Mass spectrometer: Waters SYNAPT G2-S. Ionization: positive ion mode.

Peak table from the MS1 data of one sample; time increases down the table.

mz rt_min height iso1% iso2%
730.4820 10.18 2.8e3 - -
799.2670 10.18 2.8e3 - -
780.5492 10.26 5.4e5 42 -
796.5225 10.26 1.2e5 45 19
721.4737 10.26 1.3e4 - -
725.5536 10.26 5.4e3 - -
804.5388 10.26 3.7e3 - -
831.5420 10.26 3.2e3 - -
825.3233 10.26 3.1e3 - -
740.4763 10.32 6.6e3 - -
739.4822 10.32 5.8e3 - -
801.5215 10.32 4.9e3 - -
694.4323 10.32 4.4e3 - -
826.0231 10.32 4.1e3 - -
764.4999 10.32 3.9e3 - -
789.5260 10.32 3.6e3 - -
765.9956 10.32 3.3e3 - -
689.4488 10.32 3.3e3 - -
777.0058 10.32 3.0e3 - -
824.7811 10.32 3.0e3 - -
849.5405 10.40 7.1e3 - -
731.4675 10.40 5.7e3 - -
744.4774 10.40 5.3e3 - -
844.5451 10.40 5.2e3 - -
806.5228 10.40 5.1e3 - -
792.5034 10.40 5.1e3 - -
793.4996 10.40 4.8e3 - -
760.8878 10.40 4.7e3 - -
804.5114 10.40 4.7e3 - -
714.4545 10.40 4.6e3 - -
802.5231 10.40 4.5e3 - -
768.5003 10.40 4.4e3 - -
794.4925 10.40 3.9e3 - -
815.0167 10.40 3.8e3 - -
756.4938 10.40 3.8e3 - -
748.2923 10.40 3.7e3 - -
789.9065 10.40 3.6e3 - -
798.7100 10.40 3.6e3 - -
811.3124 10.40 3.6e3 - -
790.1042 10.40 3.4e3 - -
722.8650 10.40 3.2e3 - -
790.6972 10.40 3.2e3 - -
759.6900 10.40 3.1e3 - -
788.9125 10.40 3.1e3 - -
771.4815 10.40 3.0e3 - -
752.0766 10.40 2.7e3 - -
791.5066 10.46 5.6e3 - -
746.4842 10.46 4.7e3 - -
729.4761 10.46 4.3e3 - -
839.0429 10.46 4.0e3 - -
703.4469 10.46 3.4e3 - -
706.4392 10.46 3.3e3 - -
743.2729 10.46 3.2e3 - -
755.0803 10.46 3.0e3 - -
772.6880 10.46 3.0e3 - -
826.5530 10.46 3.0e3 - -
785.4895 10.54 6.1e3 - -
784.4958 10.54 6.0e3 - -
726.4538 10.54 5.1e3 - -
747.4736 10.54 5.1e3 - -
774.4942 10.54 4.5e3 - -
745.4850 10.54 4.4e3 - -
828.0408 10.54 4.2e3 - -
714.4466 10.54 4.1e3 - -
777.3099 10.54 4.0e3 - -
709.4394 10.54 4.0e3 - -
733.2872 10.54 3.8e3 - -
761.9851 10.54 3.7e3 - -
742.4869 10.54 3.6e3 - -
796.1101 10.54 3.2e3 - -
840.0335 10.54 3.2e3 - -
737.6681 10.54 3.1e3 - -
686.4354 10.54 3.0e3 - -
813.5048 10.54 3.0e3 - -
775.6873 10.54 2.8e3 - -
774.5043 10.60 6.5e3 - -
759.9817 10.60 4.9e3 - -
773.5028 10.60 4.6e3 69 -
847.5548 10.60 4.3e3 - -
776.4850 10.60 4.2e3 - -
751.2904 10.60 3.8e3 - -
718.4562 10.60 3.8e3 - -
754.8853 10.60 3.8e3 - -
797.3217 10.60 3.7e3 - -
762.3063 10.60 3.6e3 - -
830.5311 10.60 3.6e3 - -
801.5073 10.60 3.6e3 - -
804.7123 10.60 3.5e3 - -
665.4126 10.60 3.5e3 - -
728.4759 10.60 3.3e3 - -
794.5111 10.60 3.2e3 - -
792.9107 10.60 3.2e3 - -
832.0369 10.60 3.1e3 - -
757.8844 10.60 3.1e3 - -
781.1029 10.60 3.1e3 - -
822.1302 10.60 2.9e3 - -
730.9651 10.60 2.8e3 - -
751.4831 10.66 5.6e3 - -
763.4896 10.66 5.2e3 - -
772.4958 10.66 4.9e3 - -
841.5503 10.66 4.9e3 - -
750.4664 10.66 4.7e3 - -
736.4777 10.66 4.1e3 - -
678.4355 10.66 3.9e3 - -
817.0287 10.66 3.6e3 - -
724.2750 10.66 3.1e3 - -
741.4851 10.66 3.0e3 - -
796.0085 10.66 2.9e3 - -
834.5992 10.75 3.3e4 54 17
825.5297 10.75 5.7e3 - -
842.5466 10.75 5.7e3 - -
775.4933 10.75 5.5e3 - -
749.4721 10.75 5.1e3 - -
812.5236 10.75 5.1e3 - -
741.4663 10.75 4.9e3 - -
753.4888 10.75 4.0e3 - -
779.4851 10.75 4.0e3 - -
827.5369 10.75 3.8e3 - -
730.2916 10.75 3.8e3 - -
724.4753 10.75 3.6e3 - -
745.8814 10.75 3.5e3 - -
750.0702 10.75 3.4e3 - -
804.3228 10.75 3.4e3 - -
749.2779 10.75 3.2e3 - -
754.6834 10.75 3.1e3 - -
750.5004 10.75 3.1e3 - -
822.0249 10.75 2.9e3 - -
825.5176 10.81 4.3e3 - -
712.4601 10.81 4.2e3 - -
716.4539 10.81 4.1e3 - -
713.4529 10.81 3.9e3 - -
786.5160 10.81 3.8e3 - -
695.4364 10.81 3.5e3 - -
757.4979 10.81 3.5e3 - -
778.6959 10.81 2.9e3 - -
816.5298 10.89 4.5e3 - -
803.5304 10.89 3.5e3 - -
770.6810 10.95 5.1e3 - -
691.4350 10.95 4.8e3 - -
820.5369 10.95 3.8e3 - -
782.5170 10.95 3.6e3 - -
831.5440 10.95 3.6e3 - -
682.4380 10.95 3.5e3 - -
761.9932 10.95 3.2e3 - -
769.2977 10.95 3.1e3 - -
721.4578 10.95 3.0e3 - -
740.4879 10.95 2.8e3 - -
749.0754 10.95 2.7e3 - -
847.5411 11.03 5.0e3 - -
758.4831 11.03 4.9e3 - -
800.5090 11.03 4.8e3 - -
808.5086 11.03 4.6e3 - -
836.5306 11.03 4.4e3 - -
760.4792 11.03 4.4e3 - -
719.4603 11.03 4.3e3 - -
753.4690 11.03 3.8e3 - -
794.5259 11.03 3.8e3 - -
791.5177 11.03 3.7e3 - -
842.5374 11.03 3.5e3 - -
748.6836 11.03 3.4e3 - -
748.8837 11.03 3.3e3 - -
770.5012 11.03 3.2e3 - -
685.4300 11.03 3.2e3 - -
786.9081 11.03 3.1e3 - -
717.4540 11.03 3.0e3 - -
672.4250 11.03 2.9e3 - -
765.3037 11.03 2.8e3 - -
778.2964 11.03 2.8e3 - -
777.9025 11.03 2.8e3 - -
732.4659 11.09 5.5e3 - -
782.4932 11.09 4.9e3 - -
770.2896 11.09 4.3e3 - -
824.5426 11.09 4.2e3 - -
788.5105 11.09 4.0e3 - -
694.4439 11.09 3.9e3 60 -
789.5088 11.09 3.8e3 - -
845.5458 11.09 3.4e3 - -
703.4392 11.09 3.4e3 - -
714.4663 11.09 3.3e3 - -
740.0766 11.09 3.1e3 - -
765.4857 11.09 3.0e3 - -
736.4707 11.09 2.7e3 - -
709.4461 11.09 2.7e3 - -
312.3261 11.15 5.2e5 - -
751.4934 11.15 3.6e3 - -
701.4451 11.15 3.4e3 - -
769.4934 11.23 4.7e3 - -
697.4339 11.23 4.4e3 58 -
797.5133 11.23 4.4e3 - -
761.4864 11.29 4.1e3 - -
713.4665 11.29 3.4e3 - -
718.4657 11.29 3.1e3 - -
735.4792 11.29 3.0e3 - -
751.4788 11.29 3.0e3 - -
711.4487 11.29 3.0e3 - -
735.2611 11.29 2.8e3 - -
676.4295 11.37 3.3e3 - -
742.6794 11.37 3.3e3 - -
802.1074 11.37 3.1e3 - -
831.5265 11.43 3.5e3 - -
764.4899 11.43 3.4e3 - -
766.4989 11.43 3.4e3 - -
697.4522 11.43 3.0e3 - -
338.3418 11.51 1.7e4 - -
785.5074 11.51 5.1e3 - -
722.4695 11.51 4.2e3 - -
770.4793 11.51 3.8e3 - -
708.5096 11.77 1.5e5 43 11
663.4519 11.77 1.3e5 40 10
685.4338 11.77 1.2e5 43 9
701.4077 11.77 4.0e4 45 -
607.3892 11.77 2.9e4 39 -
495.2644 11.77 2.4e4 - -
551.3268 11.77 1.7e4 - -
439.2020 11.77 1.1e4 - -
736.5391 11.77 8.7e3 - -
810.5988 11.99 3.3e4 44 -
832.5807 11.99 2.1e4 49 -
848.5542 11.99 1.3e4 55 -
772.5823 11.99 3.3e3 55 -
773.5063 11.99 3.0e3 - -
720.6271 12.25 4.3e3 - -
713.5252 12.25 4.2e3 55 -
721.6321 12.25 3.3e3 - -
694.6121 12.33 5.0e3 - -
687.5097 12.33 3.8e3 50 -
695.6131 12.33 3.7e3 - -
689.5463 12.58 6.0e3 - -
780.5514 12.58 5.8e3 - -
802.5367 12.58 4.0e3 30 -
789.6182 12.67 2.9e3 - -
830.5530 12.94 6.0e3 28 -
124.0872 13.20 9.9e3 - -
103.9559 13.28 1.6e4 - -
144.9826 13.28 8.9e3 - -
105.9541 13.28 7.6e3 - -
146.9806 13.28 3.8e3 - -
808.5811 13.43 9.4e5 45 18
786.5989 13.43 6.4e5 45 16
782.5654 13.43 5.0e5 44 12
760.5833 13.43 3.6e5 43 12
828.5502 13.43 2.6e5 45 -
806.5677 13.43 1.9e5 48 -
845.5278 13.43 5.7e4 - -
832.5813 13.43 4.9e4 52 -
834.5952 13.43 4.4e4 - -
756.5498 13.43 4.4e4 49 -
812.6117 13.43 3.9e4 47 -
835.6641 13.43 3.1e4 - -
734.5673 13.43 2.7e4 13 -
813.6812 13.43 2.4e4 - -
780.5499 13.43 2.3e4 48 -
804.5487 13.43 2.0e4 - -
758.5657 13.43 1.8e4 59 -
725.5561 13.43 1.8e4 - -
809.0822 13.43 1.6e4 - -
735.5695 13.43 1.4e4 - -
849.5545 13.43 1.2e4 - -
703.5715 13.43 1.2e4 - -
818.5672 13.43 1.0e4 - -
790.6185 13.43 9.2e3 - -
784.4941 13.43 7.2e3 - -
744.5945 13.43 6.6e3 - -
806.0584 13.43 6.3e3 - -
763.4752 13.43 5.9e3 - -
803.5559 13.43 5.6e3 - -
184.0735 13.49 8.5e3 - -
246.8625 13.55 5.8e3 - -
335.1665 13.55 5.2e3 - -
137.9644 13.55 4.7e3 - -
109.9695 13.55 3.0e3 - -
113.9641 13.63 8.0e4 6 -
141.9590 13.63 1.5e4 - -
241.8838 13.63 4.4e3 23 -
111.9686 13.63 4.4e3 - -
213.8893 13.63 3.0e3 - -
131.9302 13.77 7.1e3 - -
133.9279 13.77 3.0e3 - -
137.9879 13.97 2.7e4 9 -
262.8574 14.10 3.4e3 11 -
